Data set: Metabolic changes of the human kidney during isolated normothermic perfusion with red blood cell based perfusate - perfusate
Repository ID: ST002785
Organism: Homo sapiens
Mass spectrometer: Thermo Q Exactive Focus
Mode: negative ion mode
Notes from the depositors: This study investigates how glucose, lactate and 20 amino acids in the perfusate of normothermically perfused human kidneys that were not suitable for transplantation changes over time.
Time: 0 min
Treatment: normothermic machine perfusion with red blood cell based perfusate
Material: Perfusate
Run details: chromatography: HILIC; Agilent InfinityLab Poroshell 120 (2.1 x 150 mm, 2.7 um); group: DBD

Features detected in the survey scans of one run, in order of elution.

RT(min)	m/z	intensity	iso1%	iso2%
11.20	486.060	3.1e4	-	-
11.20	285.041	3.0e4	-	-
11.20	466.989	2.8e5	-	-
11.20	464.991	2.7e5	-	-
11.20	165.009	1.6e5	-	-
11.20	366.985	5.7e4	-	-
11.20	92.975	5.1e4	-	-
11.20	146.054	3.0e4	-	-
11.20	600.137	2.9e4	-	-
11.21	157.021	9.1e4	-	-
11.21	294.091	7.0e4	-	-
11.21	140.986	4.7e4	-	-
11.21	134.054	3.1e4	-	-
11.22	156.523	7.5e4	-	-
11.22	465.995	3.9e4	-	-
11.23	421.042	1.7e5	-	-
11.23	638.095	6.3e4	32	-
11.23	131.035	2.3e5	-	-
11.23	393.013	4.5e4	-	-
11.23	122.033	3.9e4	-	-
11.25	134.865	6.0e4	-	-
11.25	119.070	5.5e4	-	-
11.26	328.866	3.9e4	-	-
11.27	111.000	5.3e4	-	-
11.28	96.986	3.2e4	-	-
11.28	291.220	2.9e4	-	-
11.29	138.019	5.1e4	-	-
11.29	88.040	3.0e4	-	-
11.30	130.948	1.3e5	-	-
11.31	217.854	2.8e5	-	-
11.31	272.826	1.2e5	-	-
11.31	274.824	1.2e5	-	-
11.31	214.859	1.1e5	-	-
11.31	294.830	7.8e4	-	-
11.31	218.852	6.6e4	-	-
11.31	135.895	5.1e4	-	-
11.31	461.980	1.0e5	14	-
11.31	418.031	8.8e4	-	-
11.31	114.934	8.4e4	-	-
11.31	423.038	5.1e4	-	-
11.31	386.003	2.9e4	-	-
11.32	364.055	4.7e4	-	-
11.33	76.970	4.9e4	-	-
11.34	117.929	2.0e5	-	-
11.34	136.891	1.3e5	-	-
11.34	228.876	1.0e5	-	-
11.34	143.915	8.5e4	-	-
11.34	161.913	6.3e4	-	-
11.34	166.980	5.6e4	-	-
11.34	118.927	5.0e4	-	-
11.34	122.032	3.5e4	-	-
11.34	230.874	3.2e4	-	-
11.34	250.878	3.0e4	-	-
11.34	424.077	2.9e4	-	-
11.35	187.024	4.9e4	-	-
11.35	212.971	3.2e4	-	-
11.35	226.072	3.1e4	-	-
11.36	144.975	3.2e4	-	-
11.36	463.978	9.7e4	-	-
11.37	122.907	6.3e4	-	-
11.37	310.054	5.2e4	-	-
11.37	96.986	3.7e4	-	-
11.37	349.074	3.3e4	-	-
11.37	186.985	9.4e4	-	-
11.37	349.098	9.0e4	-	-
11.37	126.056	6.5e4	-	-
11.37	185.989	4.5e4	-	-
11.37	122.032	3.6e4	-	-
11.38	172.958	2.1e5	-	-
11.38	235.973	1.4e5	-	-
11.38	175.036	1.0e5	-	-
11.38	140.917	9.9e4	-	-
11.38	96.977	3.9e4	-	-
11.38	556.155	3.7e4	-	-
11.38	167.011	3.6e4	-	-
11.39	194.915	9.8e4	-	-
11.39	100.985	7.2e4	-	-
11.39	159.077	5.4e4	-	-
11.39	118.927	4.3e4	-	-
11.40	247.990	8.0e4	-	-
11.40	154.947	3.1e4	-	-
11.40	555.153	1.1e5	-	-
11.40	235.953	6.0e4	-	-
11.40	370.061	5.7e4	-	-
11.40	237.894	4.8e4	-	-
11.40	235.896	4.0e4	-	-
11.40	308.060	3.9e4	-	-
11.41	615.174	6.3e4	33	-
11.41	159.077	5.9e4	-	-
11.41	202.945	5.0e4	-	-
11.41	122.032	3.9e4	-	-
11.41	436.059	3.6e4	-	-
11.41	176.949	3.1e4	-	-
11.42	225.008	4.8e4	-	-
11.42	331.114	3.3e4	-	-
11.42	154.062	4.4e4	-	-
11.42	151.026	4.0e4	-	-
11.42	296.037	4.0e4	-	-
11.42	237.949	3.9e4	-	-
11.43	205.071	9.9e4	-	-
11.43	232.979	4.8e4	-	-
11.43	125.900	3.5e4	-	-
11.44	95.980	8.9e4	-	-
11.44	142.979	7.5e4	-	-
11.44	210.992	6.1e4	-	-
11.44	136.991	5.1e4	-	-
11.45	159.030	4.5e4	-	-
11.45	122.032	3.3e4	-	-
11.47	182.997	8.7e4	-	-
11.47	245.015	4.6e4	-	-
11.47	184.994	4.4e4	-	-
11.47	244.961	2.9e4	-	-
11.47	163.025	2.4e5	-	-
11.47	110.985	8.4e4	-	-
11.47	228.004	4.2e4	-	-
11.47	152.986	2.8e4	-	-
11.49	427.007	3.2e4	-	-
11.49	271.093	1.9e5	-	-
11.49	202.035	9.2e4	-	-
11.49	311.086	8.6e4	-	-
11.49	576.190	6.3e4	-	-
11.49	389.029	5.9e4	-	-
11.49	147.946	3.0e4	-	-
11.50	158.993	1.6e5	-	-
11.50	159.077	4.0e4	-	-
11.50	189.088	5.7e4	-	-
11.50	125.900	3.4e4	-	-
11.52	196.902	9.1e4	-	-
11.52	191.056	8.6e4	-	-
11.52	192.911	7.9e4	-	-
11.52	284.919	6.9e4	-	-
11.52	210.910	5.8e4	-	-
11.52	119.069	5.1e4	-	-
11.52	190.036	4.4e4	-	-
11.52	403.076	3.3e4	-	-
11.53	373.065	2.6e5	10	-
11.53	195.906	2.6e5	-	-
11.53	290.088	1.5e5	-	-
11.53	156.005	1.1e5	-	-
11.53	204.015	5.3e4	-	-
11.53	386.049	5.0e4	-	-
11.53	159.965	4.6e4	-	-
11.53	218.030	3.7e4	-	-
11.54	371.086	6.4e4	-	-
11.54	157.014	3.0e4	-	-
11.54	229.001	3.0e4	-	-
11.54	306.083	2.9e4	-	-
11.54	175.024	1.8e5	-	-
11.54	216.928	3.5e4	-	-
11.54	390.064	3.2e4	-	-
11.54	143.970	3.1e4	-	-
11.55	178.972	1.7e5	-	-
11.55	254.913	8.8e4	-	-
11.55	159.077	3.4e4	-	-
11.55	176.936	8.6e4	-	-
11.55	167.983	8.2e4	-	-
11.55	272.883	6.7e4	-	-
11.55	246.950	5.9e4	-	-
11.55	252.924	4.1e4	-	-
11.55	189.004	3.2e4	-	-
11.55	203.019	3.1e4	-	-
11.56	389.060	2.6e5	-	-
11.56	156.001	2.6e5	-	-
11.56	98.972	2.1e5	-	-
11.56	274.872	1.6e5	-	-
11.56	181.900	1.0e5	-	-
11.56	178.951	8.5e4	-	-
11.56	216.853	8.5e4	-	-
11.56	258.877	8.0e4	-	-
11.56	162.041	7.2e4	-	-
11.56	238.918	7.1e4	-	-
11.56	178.905	3.7e4	-	-
11.56	232.998	3.4e4	-	-
11.56	125.900	3.2e4	-	-
11.56	182.898	2.9e4	-	-
11.57	197.895	9.9e4	21	-
11.57	294.993	7.6e4	-	-
11.57	142.996	7.2e4	-	-
11.57	288.949	3.9e4	-	-
11.57	198.893	3.7e4	-	-
11.57	161.009	2.9e4	-	-
11.57	158.962	4.1e4	-	-
11.57	154.014	3.9e4	-	-
11.57	178.884	3.1e4	-	-
11.57	330.911	3.0e4	-	-
11.58	314.889	1.1e5	-	-
11.58	314.899	1.1e5	-	-
11.58	389.050	1.1e5	-	-
11.58	298.894	3.8e4	-	-
11.58	334.848	3.3e4	-	-
11.58	352.858	3.1e4	-	-
11.58	234.933	1.0e5	-	-
11.59	370.910	4.7e4	-	-
11.60	386.039	6.0e4	-	-
11.60	294.915	9.7e4	-	-
11.60	119.001	4.1e4	-	-
11.61	123.902	9.7e4	-	-
11.61	98.974	5.5e4	-	-
11.61	484.024	3.9e4	-	-
11.61	170.970	3.3e4	-	-
